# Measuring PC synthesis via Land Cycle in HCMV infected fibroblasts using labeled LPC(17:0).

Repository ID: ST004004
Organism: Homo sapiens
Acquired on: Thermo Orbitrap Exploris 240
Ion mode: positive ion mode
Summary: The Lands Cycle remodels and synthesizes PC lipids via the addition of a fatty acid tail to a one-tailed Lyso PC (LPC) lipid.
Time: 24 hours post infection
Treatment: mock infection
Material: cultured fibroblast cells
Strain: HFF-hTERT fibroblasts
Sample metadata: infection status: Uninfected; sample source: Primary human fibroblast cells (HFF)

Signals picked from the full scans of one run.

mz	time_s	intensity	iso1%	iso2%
705.5163	563	4.0e5	46	28
686.6088	563	3.9e5	57	-
783.5321	563	3.5e5	34	-
732.5354	563	3.1e5	50	-
656.6180	563	3.1e5	34	-
709.5285	563	3.0e5	32	-
728.6553	563	2.1e5	-	-
777.5155	563	1.6e5	-	-
1187.9964	563	1.3e5	53	-
1023.7458	563	1.2e5	73	-
814.7098	563	1.0e5	-	-
620.5607	563	1.0e5	-	-
1032.8789	563	9.6e4	-	-
1216.0275	563	8.6e4	-	-
462.2658	563	7.4e4	-	-
504.3125	563	7.1e4	-	-
858.6934	563	6.8e4	-	-
773.5030	563	6.5e4	-	-
720.4098	563	6.4e4	-	-
722.5266	563	6.3e4	-	-
907.2586	563	6.0e4	-	-
617.4663	563	5.9e4	-	-
798.5994	563	5.9e4	-	-
447.3468	563	5.2e4	-	-
843.7299	564	1.1e5	-	-
878.6985	564	9.4e4	67	-
929.7618	564	8.1e4	-	-
832.7015	564	6.5e4	-	-
660.3527	564	6.5e4	-	-
853.6864	564	6.1e4	-	-
897.7126	564	5.9e4	-	-
800.6154	564	5.7e4	-	-
847.2915	565	3.5e5	61	37
859.6967	565	6.7e4	-	-
846.2910	566	3.7e5	-	-
634.6493	566	2.5e5	56	-
674.6416	566	3.1e5	49	-
647.5219	566	2.6e5	-	-
753.7798	566	1.5e5	50	-
928.7584	566	7.8e4	-	-
696.6857	566	6.2e4	-	-
736.6598	566	5.6e4	-	-
282.2790	566	5.2e4	-	-
697.6175	567	5.1e4	-	-
686.6419	570	2.7e5	49	-
696.6132	570	1.3e5	-	-
678.6756	570	1.2e5	49	-
646.6496	571	4.7e5	45	16
664.6602	571	4.0e5	55	14
765.7802	571	1.1e5	72	-
690.6754	572	7.0e4	-	-
841.7450	573	9.5e4	118	-
672.6653	573	4.8e4	-	-
509.4564	574	2.3e5	-	-
780.7070	574	7.7e4	59	-
682.5973	574	5.8e4	-	-
768.7070	575	2.7e5	53	13
537.4877	575	1.5e5	36	-
719.5583	575	9.5e4	-	-
619.5633	575	7.5e4	-	-
725.6393	575	4.9e4	-	-
740.7124	576	9.0e4	68	-
856.7228	576	8.2e4	51	-
661.5738	576	8.2e4	-	-
621.5814	577	6.9e4	-	-
699.5960	579	6.8e4	-	-
700.5989	579	5.0e4	-	-
666.6758	580	4.6e5	50	11
688.6574	580	9.9e4	64	-
767.7958	580	6.6e4	-	-
930.7742	580	5.7e4	70	-
872.7094	583	7.4e4	69	-
660.6652	584	1.5e5	42	-
678.6755	584	1.4e5	55	-
700.6573	584	7.1e4	52	-
898.7249	584	5.7e4	-	-
920.3097	586	2.4e5	73	63
878.2539	586	5.5e4	167	-
899.7279	587	5.0e4	-	-
771.5712	589	9.5e4	-	-
740.6758	589	5.1e5	50	12
509.4563	589	5.1e5	30	-
537.4877	589	3.0e5	31	-
719.5582	589	1.8e5	55	-
725.6390	589	1.5e5	23	-
780.7067	589	1.4e5	48	-
665.5692	589	9.5e4	-	-
635.5970	590	3.9e5	50	13
675.5891	590	3.0e5	50	-
754.7275	590	2.3e5	62	-
670.6339	590	1.8e5	58	-
681.6023	590	6.3e4	-	-
415.2115	590	5.0e4	-	-
724.7173	592	6.1e4	-	-
680.6911	593	7.1e4	-	-
451.4873	594	8.5e4	-	-
473.4690	594	5.9e4	-	-
685.4143	594	7.3e4	-	-
669.4404	595	6.2e4	-	-
724.6445	597	8.4e4	-	-
760.6440	597	5.1e4	52	-
915.2634	599	6.2e4	164	-
724.5270	601	7.8e4	42	-
710.6290	601	4.9e4	49	-
679.6018	603	5.6e4	-	-
687.6757	603	5.4e4	-	-
884.7534	603	5.1e4	-	-
994.3289	605	1.2e5	90	102
731.6156	606	3.5e5	50	12
796.7382	606	2.0e5	39	-
750.5428	606	6.1e4	-	-
383.3308	607	5.8e4	-	-
632.5378	608	6.9e4	-	-
736.6445	609	5.3e4	49	-
812.7429	611	5.0e4	-	-
630.6182	612	1.6e5	46	-
952.2724	612	5.6e4	175	-
1419.0057	613	7.1e4	76	-
762.6599	614	5.5e4	-	-
768.7068	617	2.0e5	48	17
537.4876	617	1.7e5	33	-
663.6282	617	1.5e5	34	-
703.6205	617	1.2e5	38	-
747.5893	617	1.1e5	-	-
565.5189	617	1.0e5	-	-
782.7584	617	7.3e4	48	-
698.6647	617	7.3e4	70	-
796.7380	618	3.2e5	52	13
912.7639	618	7.6e4	-	-
808.7378	618	6.2e4	74	-
753.6704	618	5.5e4	38	-
918.8106	619	1.1e5	52	-
1445.0213	619	7.5e4	84	47
1449.9768	619	6.8e4	62	-
1002.9046	620	6.0e4	47	-
989.7825	625	1.3e5	105	-
479.5186	625	1.2e5	35	-
501.5006	625	6.5e4	-	-
1070.3472	625	6.2e4	-	-
1471.0373	627	5.3e4	95	63
789.6194	628	8.4e4	-	-
738.6602	628	7.9e4	52	-
822.7537	628	5.7e4	73	-
655.5657	629	7.5e4	54	-
812.6542	630	1.1e5	61	-
896.7479	630	7.1e4	66	-
914.7794	631	6.3e4	-	-
890.7798	632	8.6e4	42	-
681.5811	633	1.1e5	50	-
764.6754	634	8.7e4	49	-
848.7691	635	5.3e4	63	-
1447.0369	635	1.1e5	78	44
838.7847	636	4.1e5	-	-
660.5690	636	2.0e5	47	40
744.6627	636	1.2e5	44	-
1451.9921	636	7.0e4	106	-
632.6338	636	5.2e4	-	-
759.6465	637	1.7e5	-	-
916.7954	637	1.4e5	57	-
665.5245	637	1.1e5	51	-
550.5557	637	7.9e4	-	-
533.5290	637	7.5e4	-	-
1000.8892	637	6.0e4	-	-
1026.2917	637	5.8e4	167	-
752.6756	642	7.1e4	-	-
1473.0519	644	6.8e4	-	-
796.7381	645	1.2e5	-	-
836.7688	645	6.0e4	-	-
775.6201	645	5.6e4	-	-
759.6464	645	3.1e5	58	14
740.6758	648	2.1e5	64	15
824.7693	648	1.8e5	60	20
1063.8013	648	1.1e5	113	-
778.6910	649	5.6e4	-	-
892.7376	654	3.2e5	65	-
976.8316	654	1.9e5	80	18
766.6912	654	1.8e5	52	-
897.6929	654	8.1e4	53	-
771.6464	654	5.7e4	49	-
850.7846	656	1.6e5	54	20
551.3562	659	5.9e4	-	-
1350.3725	660	4.8e5	-	-
804.7072	660	6.3e4	34	-
792.7066	665	1.7e5	57	23
876.8003	665	1.4e5	71	-
780.7067	667	1.9e5	57	-
864.8003	667	1.5e5	-	-
868.7378	667	1.2e5	52	-
918.8107	667	7.6e4	61	-
561.5604	667	5.7e4	-	-
785.6622	667	5.4e4	71	-
209.2012	668	5.9e4	-	-
578.5868	668	5.0e4	-	-
865.8035	669	8.1e4	-	-
1137.8196	670	5.8e4	164	-
818.7224	671	1.3e5	54	-
921.7638	671	8.9e4	-	-
899.7084	672	6.0e5	64	22
964.8314	672	2.7e5	60	23
936.8004	672	1.7e5	55	-
915.6824	672	1.4e5	64	-
787.6781	672	1.2e5	55	-
950.8160	672	5.7e4	91	-
394.3468	672	4.9e4	-	-
783.7258	672	3.2e5	24	-
866.8162	672	3.1e5	57	19
774.6001	673	3.4e5	69	-
786.6000	673	2.6e5	-	-
779.6311	673	2.4e5	49	-
746.5695	673	2.3e5	-	-
732.5532	673	1.8e5	-	-
765.6157	673	1.7e5	-	-
772.5841	673	1.5e5	-	-
788.6161	673	1.4e5	54	-
902.8162	673	1.3e5	-	-
748.5850	673	9.3e4	-	-
813.6836	673	5.1e4	-	-
863.6897	674	3.1e5	63	23
901.6454	674	5.9e4	-	-
768.7067	675	4.7e5	50	11
885.6717	675	3.7e5	54	16
852.8002	675	3.6e5	60	17
950.7950	675	2.0e5	73	32
922.7645	675	1.5e5	68	-
844.7375	675	1.3e5	66	-
773.6618	675	1.2e5	44	-
907.7273	675	1.0e5	59	-
825.7725	675	4.9e4	-	-
806.7224	676	2.3e5	54	-
890.8158	676	1.5e5	75	24
996.7902	676	5.0e4	129	-
1424.3906	677	5.6e5	140	-
811.6779	677	6.1e4	66	-
488.3370	677	5.8e4	-	-
690.4992	677	5.3e4	-	-
369.3515	677	1.0e5	-	-
720.6645	677	6.9e4	-	-
641.5266	677	6.8e4	-	-
302.3052	678	5.6e4	-	-
617.5263	678	5.1e4	-	-
878.8159	681	4.2e5	67	17
1176.8291	681	8.9e4	-	-
1174.8287	681	5.0e4	196	-
799.6775	682	1.7e5	59	-
868.7375	682	1.0e5	-	-
836.7689	683	7.2e4	-	-
426.3425	683	6.1e4	-	-
875.7085	684	3.3e5	65	15
940.8321	684	2.2e5	45	-
891.6826	684	9.7e4	63	-
912.8001	684	9.4e4	78	-
832.7378	685	1.3e5	-	-
863.7877	686	5.6e4	-	-
904.8313	687	5.2e5	61	-
841.6666	687	5.2e4	-	-
938.8154	688	5.4e5	62	-
866.8158	688	3.3e5	60	17
923.7794	688	2.7e5	70	22
825.6931	688	2.4e5	54	24
952.8314	688	2.1e5	70	-
787.6775	688	1.5e5	50	-
968.7686	688	1.3e5	59	-
862.7845	688	8.2e4	-	-
969.7120	688	6.0e4	-	-
379.1306	688	5.7e4	-	-
910.7844	688	5.6e4	-	-
1052.8627	688	5.3e4	-	-
917.6979	689	6.0e5	50	15
349.2947	689	5.9e4	-	-
443.1847	689	5.2e4	-	-
566.5697	689	4.9e4	-	-
599.5032	690	5.9e4	-	-
484.2751	690	4.9e4	-	-
693.5574	691	4.7e5	59	14
709.5315	691	1.2e5	-	-
758.6805	691	1.1e5	67	-
833.7414	691	8.2e4	-	-
1211.8391	691	5.5e4	188	-
946.8185	691	5.4e4	57	-
431.2428	691	5.2e4	-	-
924.8362	691	1.6e5	55	-
730.6488	691	7.7e4	-	-
420.2461	691	5.5e4	-	-
1498.4093	692	3.4e5	147	-
916.8315	692	1.8e5	74	-
994.7846	692	7.1e4	91	-
930.8470	693	5.7e5	60	25
851.7085	693	2.2e5	58	-
813.6936	693	2.2e5	58	-
1004.8627	693	1.3e5	65	-
850.7843	693	8.9e4	-	-
888.8008	693	8.0e4	73	-
829.6672	693	5.0e4	-	-
867.6827	695	5.1e4	-	-
920.7687	696	2.3e5	51	-
882.7529	696	9.0e4	64	-
925.7239	696	5.7e4	64	-
643.5421	696	5.6e5	48	12
722.6805	696	3.1e5	56	-
664.6024	696	1.9e5	47	-
970.7847	696	1.4e5	75	-
638.5868	696	1.3e5	65	-
659.5160	696	6.7e4	-	-
708.6645	696	6.2e4	-	-
851.7871	696	5.1e4	-	-
669.5578	697	1.9e5	44	-
748.6958	697	1.5e5	-	-
1054.8788	697	6.3e4	-	-
579.2715	698	5.0e4	-	-
1070.8098	699	7.1e4	79	-
815.7095	699	5.5e4	-	-
839.7085	700	2.5e5	57	-
894.8480	700	1.4e5	61	-
858.7531	700	1.0e5	64	-
838.7846	700	1.4e5	-	-
1249.3499	700	1.0e5	101	-
855.6822	700	7.4e4	-	-
982.7841	700	6.8e4	-	-
919.8503	701	4.4e5	40	-
893.6978	701	4.3e5	58	23
801.6931	701	4.0e5	52	-
955.8506	701	2.3e5	-	-
928.8312	701	2.1e5	57	-
866.8160	701	2.1e5	71	-
908.7684	701	2.1e5	81	-
946.7846	701	1.4e5	74	-
839.7866	701	1.3e5	53	-
996.8006	701	1.3e5	80	-
876.7998	701	1.1e5	-	-
945.7117	701	6.5e4	-	-
661.4924	701	6.3e4	-	-
490.3891	701	6.2e4	-	-
992.8626	702	1.5e5	69	-
817.6672	702	9.4e4	-	-
852.8004	702	8.2e4	-	-
454.2281	702	4.8e4	-	-
900.8357	703	9.3e4	-	-
741.6286	704	5.2e5	47	-
698.6803	704	2.0e5	39	-
884.7684	704	1.9e5	-	-
1412.2056	704	1.5e5	-	-
728.6332	704	1.3e5	66	-
1109.8498	704	9.1e4	-	-
614.5863	704	8.1e4	-	-
399.3662	704	6.0e4	-	-
770.6796	705	3.1e5	58	-
796.6958	705	2.5e5	76	-
697.5912	705	2.0e5	54	-
787.5604	705	1.1e5	-	-
447.3468	705	6.8e4	-	-
563.4134	705	5.4e4	-	-
521.3665	705	8.1e4	-	-
935.7878	705	8.0e4	-	-
911.8780	705	7.1e4	-	-
488.3006	705	7.0e4	-	-
1048.8314	705	6.4e4	-	-
988.7174	705	5.9e4	-	-
940.8315	706	5.8e5	75	-
892.8315	706	4.3e5	58	-
925.7950	706	3.8e5	49	20
864.8000	706	2.2e5	-	-
865.7239	706	1.7e5	-	-
964.7375	706	1.3e5	79	-
971.7268	706	1.1e5	-	-
599.5032	706	6.9e4	-	-
828.7882	706	5.1e4	-	-
919.7134	707	5.9e5	69	19
865.8029	707	2.1e5	-	-
843.6821	707	1.5e5	64	-
885.7721	707	1.4e5	-	-
889.7235	707	6.5e4	-	-
1572.4285	708	2.8e5	116	-
926.8517	709	3.0e5	75	29
661.5314	709	2.7e5	47	-
682.6491	709	1.6e5	-	-
866.7276	709	1.3e5	-	-
683.6522	709	1.2e5	-	-
1263.1715	709	1.1e5	-	-
948.8342	709	1.0e5	52	-
1035.8347	709	7.4e4	-	-
713.6479	709	6.9e4	-	-
470.3686	709	6.4e4	-	-
420.3189	709	6.3e4	-	-
660.3528	709	6.0e4	-	-
1268.1271	709	3.0e5	96	44
710.6802	709	2.3e5	52	-
1286.8588	709	1.6e5	120	-
984.7998	709	1.2e5	60	-
934.7840	709	1.1e5	-	-
1027.9728	709	1.1e5	82	-
1318.1425	709	5.9e4	-	-
472.2175	709	5.8e4	-	-
1049.8355	709	5.7e4	-	-
760.6961	710	2.2e5	48	-
711.5469	710	1.6e5	-	-
732.6646	710	1.6e5	-	-
712.5502	710	1.2e5	-	-
551.3562	710	5.7e4	-	-
493.2583	710	5.4e4	-	-
447.1561	711	5.8e4	-	-
